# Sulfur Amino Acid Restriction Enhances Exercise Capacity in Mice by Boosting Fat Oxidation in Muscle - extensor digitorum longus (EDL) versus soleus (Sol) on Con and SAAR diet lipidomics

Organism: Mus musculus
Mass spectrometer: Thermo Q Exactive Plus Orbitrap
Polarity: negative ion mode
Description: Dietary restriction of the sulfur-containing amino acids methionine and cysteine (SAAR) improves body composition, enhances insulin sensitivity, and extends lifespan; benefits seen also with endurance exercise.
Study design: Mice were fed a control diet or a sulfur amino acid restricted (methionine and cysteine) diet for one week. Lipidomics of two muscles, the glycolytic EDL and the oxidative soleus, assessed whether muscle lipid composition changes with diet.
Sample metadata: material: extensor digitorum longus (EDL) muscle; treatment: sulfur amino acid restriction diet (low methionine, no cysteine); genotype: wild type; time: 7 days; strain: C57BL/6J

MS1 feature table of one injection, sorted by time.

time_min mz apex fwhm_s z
20.66 241.001 7.6e4 99 -
20.69 338.240 6.6e4 32 -
20.69 857.906 6.4e4 24 -
20.69 756.669 5.0e4 17 -
20.71 445.244 7.3e4 69 -
20.71 722.651 7.1e4 11 -
20.71 445.208 5.4e4 22 -
20.71 510.219 4.8e4 10 -
20.73 825.632 6.7e4 15 -
20.78 587.267 6.7e4 18 -
20.78 429.213 5.8e4 17 -
20.80 283.111 8.2e4 15 -
20.80 466.193 5.4e4 13 -
20.83 311.151 1.1e5 11 -
20.83 742.974 7.4e4 10 -
20.83 811.588 4.8e4 8 -
20.90 219.175 5.3e4 6 -
